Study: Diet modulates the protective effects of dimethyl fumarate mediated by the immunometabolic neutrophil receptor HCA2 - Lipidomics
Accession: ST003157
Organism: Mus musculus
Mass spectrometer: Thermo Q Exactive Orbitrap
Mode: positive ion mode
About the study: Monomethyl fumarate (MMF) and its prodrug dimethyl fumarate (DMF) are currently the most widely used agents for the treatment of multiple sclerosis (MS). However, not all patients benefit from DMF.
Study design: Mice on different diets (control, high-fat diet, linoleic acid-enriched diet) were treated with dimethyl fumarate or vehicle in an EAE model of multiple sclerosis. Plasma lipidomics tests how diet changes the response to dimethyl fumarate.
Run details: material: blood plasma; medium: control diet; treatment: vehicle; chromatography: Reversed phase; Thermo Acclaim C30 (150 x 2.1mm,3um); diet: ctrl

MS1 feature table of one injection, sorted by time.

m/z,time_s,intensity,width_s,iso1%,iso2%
607.5096,581,1.5e6,14,-,-
653.5510,581,1.5e6,21,-,-
1504.1295,581,1.3e6,18,-,-
1819.0873,581,9.9e5,14,89,-
830.5646,584,9.0e6,38,-,-
931.5253,584,2.5e6,18,-,-
1557.1753,584,2.5e6,25,-,-
716.5569,584,1.7e6,25,-,-
615.4997,584,1.6e6,21,-,-
1715.1051,584,1.5e6,17,91,-
1720.1405,584,1.3e6,13,-,-
1525.1920,584,1.1e6,18,-,-
1655.1332,584,8.5e5,13,78,-
788.5562,587,8.9e6,17,46,-
774.5440,587,6.7e6,13,41,-
692.5584,587,5.8e6,21,44,14
814.5714,587,3.7e6,20,-,-
840.5858,587,3.5e6,13,51,-
1607.1856,587,2.1e6,17,-,-
1565.1230,587,1.4e6,13,-,-
637.4811,587,1.3e6,17,-,-
769.5555,587,1.0e6,25,-,-
714.5407,587,7.6e5,13,-,-
823.5455,587,7.1e5,19,-,-
863.5639,590,6.2e6,16,58,-
1580.1634,590,4.2e6,42,98,64
1647.1345,590,2.8e6,35,89,-
1628.1684,590,1.7e6,16,-,-
1659.1441,590,1.6e6,13,113,66
805.5529,590,1.6e6,25,-,-
828.5490,590,1.2e6,29,57,-
1728.1193,590,9.4e5,20,-,-
1682.1252,590,8.7e5,13,147,-
1692.1034,590,7.8e5,13,-,-
891.5423,590,5.3e5,16,-,-
1650.1553,590,5.1e5,20,-,-
854.5684,590,3.8e5,13,-,-
885.5461,594,6.4e6,13,81,-
829.6181,594,4.4e6,16,47,14
874.5545,594,3.1e6,25,51,19
844.5828,594,2.8e6,23,-,-
812.5465,594,2.7e6,16,53,-
907.5283,594,2.6e6,13,47,-
900.5694,594,1.5e6,32,-,-
975.5183,594,8.8e5,13,-,-
570.5472,597,7.7e6,16,38,-
844.6211,597,5.5e6,16,56,-
1469.0127,597,4.5e6,9,92,-
663.4073,597,2.6e6,13,-,-
1438.0414,597,2.5e6,13,79,-
733.5498,597,2.1e6,13,-,-
1495.0268,597,2.1e6,13,96,-
1444.0023,597,1.8e6,13,-,-
1474.0506,597,1.1e6,13,-,-
942.5410,597,4.4e5,26,-,-
750.5438,600,9.4e6,29,44,11
708.5112,600,6.9e6,13,51,-
682.5394,600,6.3e6,16,50,-
721.5069,600,6.2e6,13,-,-
687.4949,600,6.0e6,13,51,-
701.4090,600,5.7e6,13,45,14
722.5025,600,5.5e6,13,-,-
726.4621,600,4.1e6,13,44,-
439.2030,600,3.3e6,13,-,-
651.5352,600,3.2e6,16,48,-
665.5137,600,2.4e6,12,-,-
609.5237,600,2.1e6,12,-,-
848.5362,600,1.1e6,22,-,-
850.5570,600,7.6e5,16,-,-
1453.0180,603,6.0e6,12,-,-
764.5579,603,4.1e6,16,52,-
1458.0153,603,3.9e6,12,-,-
1435.0307,603,1.7e6,12,77,61
886.6301,603,1.3e6,16,57,-
862.5544,607,5.4e6,16,-,-
858.5590,607,3.2e6,13,68,-
1575.1548,607,1.9e6,14,110,95
776.5568,607,1.1e6,29,-,-
731.4986,607,1.0e6,13,-,-
1561.1609,607,9.7e5,13,-,-
901.5708,607,8.7e5,29,-,-
1566.1936,610,7.9e6,24,105,-
1536.1761,610,5.6e6,13,89,49
1544.1659,610,5.5e6,14,83,-
1552.1683,610,4.2e6,20,85,-
1582.1830,610,3.6e6,14,99,80
1589.2047,610,3.0e6,17,-,-
740.5573,610,3.0e6,23,-,-
1557.1692,610,3.0e6,14,108,-
821.5858,610,2.6e6,14,-,-
1543.1799,610,2.0e6,14,-,-
1531.1555,610,1.4e6,19,-,-
1526.1502,610,1.2e6,13,109,-
852.5256,610,4.7e5,16,-,-
772.5278,613,3.2e6,26,-,-
842.6011,613,2.2e6,20,-,-
833.6507,613,9.8e5,24,-,-
1242.8757,617,2.7e6,13,-,-
1559.1217,617,2.6e6,21,-,-
882.5958,617,2.5e6,24,59,-
